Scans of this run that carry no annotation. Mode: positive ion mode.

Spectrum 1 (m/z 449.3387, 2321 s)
pk 431.4324 100
pk 433.2420 14
pk 432.3169 11
pk 389.3581 10
pk 393.4574 9
pk 375.2788 8
pk 349.4197 8
pk 391.4351 7
pk 392.4309 6
pk 419.4886 6
pk 319.3109 5
pk 123.1039 5
pk 405.0958 4
pk 347.3953 4

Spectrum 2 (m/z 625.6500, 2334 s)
pk 313.3702 100
pk 312.3627 48
pk 607.5753 5
pk 565.5527 4

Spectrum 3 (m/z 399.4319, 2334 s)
pk 199.0733 100
pk 111.0444 91
pk 381.3926 70
pk 129.0548 69
pk 231.1748 42
pk 101.0601 39
pk 143.0107 23
pk 267.1220 23
pk 299.1617 17
pk 101.0963 17
pk 213.0553 15
pk 273.2226 13
pk 369.3906 13
pk 189.1284 11
pk 109.1011 11
pk 371.0712 11
pk 381.3179 11
pk 98.9842 10
pk 195.0990 9
pk 183.0617 8
pk 123.1164 8
pk 123.0423 8
pk 175.1120 8
pk 296.2979 8
pk 339.3818 8
pk 203.1442 7
pk 209.0765 7
pk 338.3794 7
pk 147.0646 7
pk 325.1684 7
pk 106.9094 7
pk 353.3224 6
pk 292.7780 6
pk 122.1450 6
pk 131.0190 6
pk 339.3406 5

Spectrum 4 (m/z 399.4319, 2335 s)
pk 255.1681 100
pk 299.2007 99
pk 381.3602 50
pk 273.1975 29
pk 231.2209 29
pk 199.0880 14
pk 382.2893 14
pk 129.0724 14
pk 269.1369 7
pk 339.3441 5
pk 325.3224 5
pk 300.0939 5
pk 367.4389 4

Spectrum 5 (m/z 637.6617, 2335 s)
pk 581.2431 100
pk 525.1809 38
pk 393.0876 11
pk 438.6903 5
pk 337.0251 5
pk 469.1273 5
pk 311.7054 4
pk 527.8014 4
pk 403.7732 4
pk 148.1887 4

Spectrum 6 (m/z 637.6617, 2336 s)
pk 326.3618 100
pk 581.3974 25
pk 312.3240 23
pk 619.5289 7

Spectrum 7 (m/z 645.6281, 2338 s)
pk 334.3062 100
pk 627.5453 13
pk 628.5262 11
pk 533.4468 6
pk 585.4922 6

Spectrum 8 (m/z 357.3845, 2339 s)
pk 312.3666 100
pk 339.1915 50
pk 245.1796 31
pk 340.1941 21
pk 115.0589 14
pk 209.2185 9
pk 301.2227 9
pk 269.2167 8
pk 329.4043 8
pk 133.1057 8
pk 299.2585 7
pk 265.3332 6
pk 283.3015 6
pk 311.3362 6
pk 297.2976 6
pk 348.7977 5
pk 190.9827 5
pk 327.3372 5
pk 326.2616 5
pk 298.2297 5
pk 313.3344 4
pk 261.0961 4
pk 203.1809 4
pk 341.1408 4

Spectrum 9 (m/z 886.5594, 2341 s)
pk 868.6663 100
pk 799.5854 48
pk 827.6439 43
pk 509.3094 41
pk 485.2199 37
pk 626.5892 34
pk 826.8849 32
pk 809.4945 32
pk 869.6364 32
pk 850.7924 31
pk 644.7231 25
pk 852.5685 22
pk 785.7502 19
pk 685.6342 19
pk 828.6969 19
pk 703.6476 17
pk 760.5417 16
pk 659.4994 16
pk 784.5969 15
pk 744.7832 13
pk 602.3785 13
pk 395.1832 13
pk 677.3927 13
pk 812.6111 12
pk 701.7539 12
pk 736.3752 12
pk 859.2947 12
pk 575.3080 12
pk 801.4956 11
pk 712.5215 11
pk 577.4561 11
pk 824.0431 11
pk 628.3344 10
pk 552.5963 10
pk 624.6145 9
pk 407.4592 9

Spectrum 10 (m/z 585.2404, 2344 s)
pk 568.0953 100
pk 211.1869 15
pk 340.0388 12
pk 566.4631 9

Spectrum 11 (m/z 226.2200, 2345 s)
pk 167.1543 100
pk 208.1248 45
pk 166.0430 33
pk 100.1135 24
pk 150.1686 22
pk 209.2220 21
pk 141.1747 10
pk 152.1297 6
pk 136.1197 6

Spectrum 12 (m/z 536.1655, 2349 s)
pk 299.0624 100
pk 281.0517 57
pk 149.0452 50
pk 415.0374 45
pk 344.9771 20
pk 167.0558 17
pk 359.0294 16
pk 221.0846 10
pk 223.0640 9
pk 341.0185 7
pk 239.0949 7
pk 326.9660 4

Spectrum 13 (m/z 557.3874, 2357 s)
pk 501.3642 100
pk 539.4618 94
pk 540.4699 51
pk 497.2820 32
pk 548.8862 25
pk 499.4453 15
pk 538.6699 12
pk 471.9500 11
pk 437.3514 11
pk 463.3392 9
pk 498.4467 9
pk 427.3497 8
pk 469.3944 8
pk 371.2388 7
pk 525.4537 7
pk 485.4376 7
pk 329.2343 7
pk 481.5433 7
pk 335.2309 7
pk 500.3339 7
pk 325.2902 7
pk 411.3285 6
pk 337.1361 6
pk 549.6893 6
pk 311.1290 6
pk 483.3110 6
pk 443.1182 5
pk 511.5115 5
pk 475.4840 5
pk 372.4210 5
pk 513.4281 5
pk 369.3015 5
pk 532.9524 5
pk 403.4687 5
pk 522.5826 5
pk 383.3687 5

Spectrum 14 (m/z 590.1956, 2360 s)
pk 573.4613 100
pk 572.5583 32
pk 571.7322 14
pk 530.5404 6
pk 529.6826 5
pk 532.5857 5
pk 531.4884 5

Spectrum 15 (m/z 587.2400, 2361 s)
pk 570.0718 100
pk 211.2515 11
pk 568.5632 7
pk 527.4407 7
pk 342.0174 5
pk 529.5140 5

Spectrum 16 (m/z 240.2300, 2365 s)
pk 100.1359 100
pk 223.2724 81
pk 86.0624 27
pk 138.1757 16
pk 212.1788 16
pk 224.2579 14
pk 136.1469 11
pk 125.9071 11
pk 150.1110 9
pk 170.0157 8
pk 183.1890 7
pk 72.0756 7
pk 209.1162 7
pk 165.1642 7
pk 156.0901 5
pk 111.0547 4
pk 215.2056 4

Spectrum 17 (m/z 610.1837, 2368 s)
pk 355.0707 100
pk 285.0101 37
pk 221.0846 26
pk 299.0623 25
pk 239.0952 19
pk 149.0452 19
pk 281.0517 13
pk 400.9855 11
pk 418.9961 9
pk 415.0374 9
pk 344.9773 6
pk 167.0557 6

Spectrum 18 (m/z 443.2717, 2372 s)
pk 387.2362 100
pk 425.4370 15
pk 426.3831 7
pk 388.2671 5

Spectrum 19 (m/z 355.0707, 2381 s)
pk 267.0432 100
pk 285.3167 67
pk 337.3476 21
pk 295.3329 10
pk 338.8741 9
pk 336.3936 8
pk 309.2845 6
pk 102.1369 6
pk 297.2368 5
pk 299.3182 4
pk 319.3975 4

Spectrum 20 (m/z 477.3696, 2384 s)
pk 459.4221 100
pk 460.3065 36
pk 268.3051 12
pk 419.4249 12
pk 417.3255 11
pk 403.2901 8
pk 445.4124 8
pk 401.4612 8
pk 421.3660 7
pk 442.2986 6
pk 263.3099 6
pk 433.3548 6
pk 418.1596 5
pk 446.5417 4

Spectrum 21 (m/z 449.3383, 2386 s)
pk 431.4124 100
pk 432.3108 9
pk 393.3326 9
pk 391.3467 8
pk 389.3257 8
pk 433.1303 8
pk 413.4734 8
pk 183.1668 6
pk 419.4018 5
pk 165.0512 5
pk 309.2781 5
pk 407.4003 5
pk 123.1275 4
pk 291.3535 4

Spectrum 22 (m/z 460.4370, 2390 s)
pk 131.0033 100
pk 442.4597 45
pk 443.3101 45
pk 404.3758 26
pk 113.0200 21
pk 425.3453 17
pk 415.4707 11
pk 191.0913 10
pk 400.3678 8
pk 403.3197 8
pk 383.3427 8
pk 255.1226 7
pk 375.2592 7
pk 405.3497 6
pk 127.0979 6
pk 397.3016 6
pk 339.4076 6
pk 402.3386 5
pk 137.1219 5
pk 123.0937 5
pk 341.2968 5
pk 356.2955 5
pk 418.5126 4
pk 414.4098 4
pk 338.3972 4

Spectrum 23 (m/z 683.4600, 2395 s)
pk 429.1221 100
pk 552.7552 25
pk 624.6168 23
pk 355.1060 20
pk 665.6717 20
pk 666.3998 19
pk 341.1579 17
pk 623.6679 10
pk 664.9129 8
pk 609.5164 6
pk 625.6398 5
pk 563.4669 5
pk 607.3815 5
pk 351.4327 5

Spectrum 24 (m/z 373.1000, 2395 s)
pk 287.0070 100
pk 285.0097 29
pk 286.0101 16
pk 301.0587 15
pk 283.2641 13
pk 268.9979 13
pk 357.0676 12
pk 149.0597 10
pk 283.0481 7
pk 187.0988 6
pk 149.0443 6
pk 135.1169 5
pk 149.0966 5
pk 111.0449 5
pk 123.1171 5
pk 121.1010 5
pk 135.0804 4
pk 177.0913 4
pk 299.0641 4
pk 163.1479 4

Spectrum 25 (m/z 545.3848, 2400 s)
pk 527.5001 100
pk 487.4946 23
pk 485.4391 22
pk 528.4285 20
pk 471.4079 17
pk 489.5309 17
pk 526.6136 16
pk 500.3796 16
pk 501.5487 16
pk 488.9044 15
pk 509.5779 8
pk 383.3452 7
pk 510.4149 7
pk 460.3008 7
pk 483.4896 7
pk 469.3882 7
pk 310.2664 6
pk 357.1559 6
pk 359.2453 5
pk 457.2580 5
pk 399.3339 5
pk 508.7954 5
pk 341.3065 5
pk 503.5532 5
pk 309.3039 4
pk 425.3809 4
pk 233.1597 4
pk 413.4647 4

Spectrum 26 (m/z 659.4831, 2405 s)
pk 138.1280 100
pk 547.4038 60
pk 139.1313 30
pk 476.4016 28
pk 546.3994 17
pk 631.5302 16
pk 505.4056 11
pk 475.3995 10
pk 133.0861 7
pk 502.4161 5

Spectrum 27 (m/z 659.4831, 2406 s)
pk 547.4788 100
pk 476.4459 52
pk 641.5295 39
pk 546.5079 28
pk 475.5320 20
pk 642.4849 18
pk 601.3631 18
pk 631.6820 16
pk 599.6124 10
pk 613.4936 6
pk 571.5204 6
pk 539.6396 5
pk 471.4034 5
pk 529.4841 5
pk 574.3021 4
pk 615.3507 4
pk 459.3994 4

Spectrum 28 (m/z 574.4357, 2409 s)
pk 556.5461 100
pk 557.4818 67
pk 487.3662 38
pk 555.6049 37
pk 515.4144 36
pk 542.5436 35
pk 516.3655 30
pk 461.4058 26
pk 539.7325 23
pk 308.2318 21
pk 537.9225 19
pk 517.4832 19
pk 565.4529 17
pk 532.5969 16
pk 497.4384 15
pk 477.2774 14
pk 531.4887 13
pk 489.5677 12
pk 498.5572 12
pk 538.6133 12
pk 501.4423 11
pk 529.3636 11
pk 462.4066 11
pk 345.4283 11
pk 500.4467 10
pk 321.1962 10
pk 439.3872 10
pk 473.2112 10
pk 457.5489 9
pk 293.2817 9
pk 488.9612 9
pk 415.4236 9
pk 337.3433 9
pk 514.4228 9
pk 357.3183 9
pk 518.3458 8

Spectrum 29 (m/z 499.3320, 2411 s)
pk 443.2710 100
pk 387.2084 65
pk 499.3327 15
pk 331.1457 6

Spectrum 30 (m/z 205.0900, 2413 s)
pk 187.1819 100
pk 149.1642 99
pk 163.1448 62
pk 177.2217 35
pk 145.1127 19
pk 97.0938 16
pk 146.9655 15
pk 95.1336 9
pk 161.1517 9
pk 83.0922 8
pk 121.0829 5
pk 167.1107 5

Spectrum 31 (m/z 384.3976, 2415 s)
pk 323.3310 100
pk 366.3741 16

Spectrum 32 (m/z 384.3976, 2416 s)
pk 323.3724 100
pk 367.3944 31
pk 342.4221 6

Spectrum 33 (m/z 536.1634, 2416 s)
pk 299.0620 100
pk 281.0513 56
pk 149.0450 49
pk 415.0367 43
pk 344.9765 20
pk 167.0555 15
pk 359.0288 15
pk 221.0843 10
pk 223.0636 10
pk 341.0179 8
pk 239.0948 7

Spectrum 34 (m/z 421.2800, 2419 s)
pk 403.3289 100
pk 350.2375 95
pk 309.2133 88
pk 308.2877 32
pk 351.3598 20
pk 277.1719 18
pk 321.2239 17
pk 385.4609 14
pk 361.3771 13
pk 404.3530 12
pk 276.1905 11
pk 322.1224 8
pk 347.3237 8
pk 155.0531 7
pk 127.1547 7
pk 363.3282 7
pk 349.3887 7
pk 295.2685 7
pk 128.0728 6
pk 310.2157 6
pk 365.3745 6
pk 323.2923 6
pk 389.4415 6
pk 375.3739 5
pk 267.3193 5
pk 137.0786 5
pk 364.3674 4

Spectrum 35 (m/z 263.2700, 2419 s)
pk 132.1384 100
pk 187.0520 42

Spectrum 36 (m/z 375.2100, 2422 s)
pk 319.2265 100
pk 320.1031 5
pk 358.2757 5
pk 359.1839 4

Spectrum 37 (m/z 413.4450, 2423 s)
pk 301.1411 100
pk 189.0158 28
pk 302.1433 13
pk 111.0446 12
pk 171.0051 12
pk 129.0550 7
pk 325.1596 6
pk 310.3074 6
pk 395.3339 5
pk 101.0597 5
pk 389.7154 5
pk 95.0864 5
pk 395.4080 5
pk 106.9078 4
pk 194.9438 4

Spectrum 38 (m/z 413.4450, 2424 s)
pk 395.3797 100
pk 301.3058 42
pk 269.1940 35
pk 366.4315 33
pk 353.0472 27
pk 396.3997 24
pk 255.2465 19
pk 355.3036 18
pk 287.3187 17
pk 357.3926 17
pk 377.4451 11
pk 245.2488 10
pk 339.3285 9
pk 273.2949 9
pk 353.9208 9
pk 313.3389 8
pk 129.1313 7
pk 189.1370 7
pk 283.3286 7
pk 343.4150 7
pk 381.3758 7
pk 397.4282 6
pk 325.3466 6
pk 370.3304 5
pk 365.4102 5
pk 302.2974 5
pk 195.1754 5
pk 219.1316 5
pk 125.1082 5
pk 341.2832 5
pk 369.2831 4
pk 213.2094 4
pk 281.2463 4
pk 367.4261 4
pk 253.2382 4
pk 404.0384 4

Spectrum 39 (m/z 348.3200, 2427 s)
pk 330.3319 100
pk 331.2247 72
pk 313.2788 27
pk 288.2738 20
pk 286.3070 11
pk 285.0676 10
pk 290.2552 8

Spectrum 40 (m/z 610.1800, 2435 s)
pk 355.0705 100
pk 285.0100 48
pk 221.0845 33
pk 299.0622 30
pk 149.0451 25
pk 239.0950 22
pk 281.0516 15
pk 400.9854 14
pk 418.9960 11
pk 415.0369 10
pk 344.9770 9
pk 167.0557 7
pk 266.9989 5
pk 225.0428 4

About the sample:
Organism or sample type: Homo sapiens
Instrument: LTQ Orbitrap Velos
Run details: time: 12 h; material: primary lung fibroblasts; method: lipidomics LC-MS/MS, HSST3 column, positive mode; treatment: icMERS-CoV infection
Project: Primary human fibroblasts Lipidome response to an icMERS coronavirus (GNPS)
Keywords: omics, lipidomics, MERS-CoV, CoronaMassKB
